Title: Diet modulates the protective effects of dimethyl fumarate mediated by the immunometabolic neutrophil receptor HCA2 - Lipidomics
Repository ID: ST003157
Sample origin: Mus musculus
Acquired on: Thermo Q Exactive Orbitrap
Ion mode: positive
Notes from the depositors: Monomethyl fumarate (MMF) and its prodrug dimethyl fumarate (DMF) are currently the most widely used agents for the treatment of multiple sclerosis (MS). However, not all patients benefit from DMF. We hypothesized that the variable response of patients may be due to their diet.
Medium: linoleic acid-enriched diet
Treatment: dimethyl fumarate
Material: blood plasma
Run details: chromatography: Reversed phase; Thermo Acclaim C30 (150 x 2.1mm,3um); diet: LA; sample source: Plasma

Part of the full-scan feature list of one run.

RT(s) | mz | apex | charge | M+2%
204 | 1002.645 | 6.9e6 | 1 | -
204 | 560.307 | 4.8e6 | 1 | -
204 | 826.494 | 3.4e6 | 2 | -
204 | 848.508 | 3.3e6 | 2 | -
204 | 835.543 | 3.3e6 | 2 | -
204 | 879.570 | 2.8e6 | 1 | -
204 | 857.556 | 2.7e6 | - | -
204 | 1133.662 | 2.1e6 | - | -
204 | 748.485 | 1.9e6 | - | -
204 | 924.097 | 1.8e6 | - | -
207 | 980.629 | 8.6e6 | 2 | -
207 | 1091.693 | 5.0e6 | 1 | -
207 | 871.024 | 2.5e6 | - | -
207 | 795.968 | 2.3e6 | 1 | -
207 | 817.981 | 2.3e6 | 2 | -
207 | 621.741 | 2.0e6 | - | -
207 | 792.019 | 1.7e6 | - | -
207 | 519.321 | 1.5e6 | - | -
210 | 480.341 | 4.3e6 | 1 | -
210 | 938.108 | 4.0e6 | - | -
210 | 804.983 | 2.5e6 | - | -
210 | 862.051 | 2.3e6 | 2 | -
210 | 773.956 | 2.1e6 | 2 | -
210 | 511.275 | 1.9e6 | 1 | -
210 | 459.244 | 1.8e6 | - | -
210 | 906.076 | 1.7e6 | - | -
210 | 610.396 | 1.3e6 | - | -
210 | 928.591 | 1.3e6 | - | -
210 | 592.725 | 1.2e6 | - | -
210 | 805.487 | 9.3e5 | - | -
210 | 568.334 | 9.0e5 | - | -
212 | 586.387 | 6.5e6 | 3 | -
212 | 813.530 | 3.1e6 | 2 | -
212 | 884.064 | 2.9e6 | 1 | -
212 | 782.469 | 1.7e6 | - | -
212 | 751.943 | 1.3e6 | 2 | -
212 | 586.323 | 1.2e6 | - | -
212 | 769.505 | 1.1e6 | 2 | -
215 | 818.024 | 3.5e6 | 2 | -
215 | 840.037 | 3.0e6 | 2 | -
215 | 445.266 | 1.7e6 | - | -
215 | 791.517 | 1.4e6 | - | -
217 | 532.333 | 8.1e6 | 1 | -
217 | 796.012 | 4.0e6 | 1 | -
217 | 473.261 | 2.7e6 | - | -
217 | 571.712 | 2.5e6 | 3 | -
217 | 1125.518 | 2.0e6 | 1 | -
217 | 1137.516 | 1.9e6 | 1 | -
217 | 1164.534 | 1.4e6 | - | -
217 | 1097.523 | 1.1e6 | - | -
217 | 557.036 | 1.0e6 | 3 | -
217 | 1238.724 | 9.5e5 | - | -
217 | 548.309 | 7.7e5 | - | -
217 | 797.516 | 7.2e5 | - | -
217 | 747.492 | 5.7e5 | 2 | -
220 | 760.500 | 1.2e7 | 2 | -
220 | 738.487 | 5.5e6 | 2 | -
220 | 773.999 | 3.4e6 | 2 | -
220 | 1231.339 | 2.3e6 | 1 | -
220 | 657.199 | 2.0e6 | - | -
220 | 751.987 | 1.9e6 | 2 | -
220 | 684.159 | 1.5e6 | 1 | -
220 | 1194.697 | 1.3e6 | - | -
220 | 492.341 | 1.0e6 | - | -
220 | 1150.669 | 9.5e5 | - | -
220 | 1106.645 | 7.4e5 | - | -
220 | 698.211 | 7.2e5 | - | -
220 | 631.159 | 3.7e5 | - | -
223 | 676.230 | 6.3e6 | 1 | -
223 | 716.474 | 3.9e6 | 2 | -
223 | 614.177 | 3.4e6 | 1 | -
223 | 530.355 | 3.3e6 | 1 | -
223 | 558.349 | 1.8e6 | 1 | -
223 | 694.462 | 1.7e6 | 2 | -
223 | 706.141 | 6.4e5 | - | -
226 | 536.368 | 1.1e7 | 1 | -
226 | 554.172 | 6.7e6 | - | -
226 | 371.099 | 6.1e6 | - | -
226 | 601.330 | 1.9e6 | - | -
226 | 672.951 | 8.3e5 | - | -
226 | 899.900 | 5.5e5 | - | -
231 | 650.435 | 7.0e6 | 1 | -
231 | 1161.516 | 6.7e6 | 1 | 29
231 | 428.370 | 3.4e6 | 1 | -
231 | 672.417 | 1.4e6 | - | -
233 | 562.323 | 1.0e7 | 1 | -
233 | 1137.698 | 5.6e6 | 1 | -
233 | 596.365 | 2.3e6 | - | -
237 | 1366.388 | 3.2e6 | - | -
237 | 341.303 | 2.7e6 | - | -
237 | 1058.717 | 2.7e6 | - | -
237 | 808.029 | 2.4e6 | 2 | -
239 | 1070.213 | 1.2e7 | 1 | -
239 | 1571.091 | 6.9e6 | 1 | -
239 | 1594.574 | 6.5e6 | 2 | -
239 | 1085.682 | 6.0e6 | 1 | -
242 | 1104.709 | 1.8e6 | - | -
246 | 1095.726 | 8.1e6 | 1 | -
246 | 1005.682 | 4.0e6 | 1 | -
246 | 1027.663 | 3.3e6 | - | -
249 | 572.365 | 8.8e6 | 1 | -
249 | 563.327 | 2.0e6 | - | -
249 | 1049.647 | 1.9e6 | - | -
249 | 513.292 | 1.7e6 | - | -
249 | 526.285 | 1.2e6 | - | -
250 | 594.409 | 4.6e6 | 1 | -
250 | 614.336 | 2.8e6 | 1 | -
250 | 616.391 | 1.7e6 | 1 | -
250 | 544.334 | 1.3e6 | - | -
251 | 913.331 | 7.9e5 | - | -
251 | 682.324 | 6.8e5 | - | -
251 | 518.318 | 6.5e5 | - | -
253 | 266.171 | 5.0e5 | - | -
253 | 598.381 | 4.3e5 | - | -
253 | 617.461 | 3.9e5 | - | -
253 | 704.481 | 2.3e5 | - | -
253 | 652.496 | 1.9e5 | - | -
255 | 576.399 | 1.9e6 | - | -
255 | 408.306 | 1.8e6 | 1 | -
255 | 793.623 | 1.2e6 | 1 | -
255 | 424.280 | 9.2e5 | - | -
255 | 406.290 | 6.1e5 | - | -
255 | 250.176 | 4.0e5 | - | -
255 | 406.327 | 3.4e5 | - | -
255 | 355.068 | 3.1e5 | - | -
255 | 366.217 | 2.9e5 | - | -
255 | 1018.680 | 2.6e5 | - | -
255 | 997.170 | 2.3e5 | - | -
256 | 628.191 | 4.2e6 | 1 | 40
256 | 371.099 | 3.6e5 | - | -
256 | 1130.611 | 3.1e5 | - | -
256 | 694.461 | 2.7e5 | - | -
258 | 585.267 | 1.9e6 | 1 | 7
258 | 508.374 | 1.2e6 | 1 | -
258 | 653.481 | 4.3e5 | 1 | -
258 | 299.137 | 4.3e5 | - | -
258 | 629.229 | 3.6e5 | - | -
258 | 607.249 | 3.2e5 | 1 | -
258 | 974.656 | 3.0e5 | 2 | -
258 | 651.212 | 2.6e5 | - | -
258 | 530.355 | 2.0e5 | - | -
259 | 440.290 | 3.2e5 | - | -
259 | 732.477 | 3.0e5 | 1 | -
259 | 480.379 | 2.0e5 | - | -
259 | 973.649 | 1.8e5 | 2 | -
261 | 664.451 | 5.2e5 | 1 | 20
261 | 837.545 | 1.8e5 | - | -
262 | 560.365 | 4.8e6 | 1 | 4
262 | 532.371 | 1.3e6 | 1 | -
262 | 501.292 | 9.9e5 | 1 | -
262 | 520.373 | 5.5e5 | 1 | -
262 | 473.298 | 4.7e5 | 1 | -
262 | 576.339 | 3.6e5 | - | -
262 | 707.503 | 3.5e5 | 1 | -
262 | 469.311 | 3.2e5 | 1 | -
264 | 510.389 | 1.0e7 | 1 | 4
264 | 602.415 | 1.9e6 | 1 | 7
264 | 362.301 | 9.3e5 | - | -
264 | 511.292 | 7.4e5 | 1 | -
264 | 489.310 | 7.2e5 | - | -
264 | 466.327 | 5.5e5 | 1 | -
264 | 896.610 | 5.0e5 | - | -
264 | 624.396 | 2.9e5 | 1 | -
266 | 793.624 | 3.4e6 | 1 | 14
266 | 710.194 | 2.4e6 | 1 | 43
266 | 771.642 | 1.3e6 | 1 | -
266 | 536.405 | 9.5e5 | 1 | -
266 | 564.399 | 8.5e5 | 1 | -
266 | 266.171 | 5.6e5 | - | -
266 | 431.382 | 3.9e5 | - | -
266 | 334.307 | 2.5e5 | - | -
266 | 715.150 | 2.4e5 | 1 | -
268 | 678.468 | 3.0e6 | 1 | 11
268 | 637.489 | 3.2e5 | - | -
268 | 584.426 | 3.1e5 | - | -
268 | 792.198 | 2.4e5 | - | -
268 | 468.343 | 2.2e5 | - | -
270 | 700.450 | 4.2e5 | 1 | -
274 | 672.462 | 8.3e5 | 1 | 11
274 | 456.403 | 3.0e5 | 1 | -
274 | 650.481 | 2.3e5 | - | -
275 | 635.473 | 3.9e5 | 1 | -
275 | 503.327 | 2.7e5 | 1 | -
275 | 328.319 | 2.0e5 | - | -
278 | 1334.740 | 2.6e5 | 1 | -
278 | 1351.768 | 1.8e5 | 1 | -
280 | 705.517 | 3.9e5 | - | -
280 | 525.309 | 2.2e5 | - | -
280 | 547.290 | 2.0e5 | - | -
280 | 629.436 | 1.9e5 | - | -
281 | 546.352 | 5.6e6 | 1 | 5
281 | 437.359 | 1.3e6 | 1 | -
281 | 720.455 | 1.2e6 | 1 | -
281 | 544.337 | 1.2e6 | 1 | -
281 | 698.474 | 8.0e5 | 1 | -
281 | 459.341 | 7.9e5 | - | -
281 | 727.499 | 6.9e5 | - | -
281 | 950.635 | 4.8e5 | 1 | 25
281 | 955.587 | 4.5e5 | 1 | -
281 | 694.440 | 4.1e5 | - | -
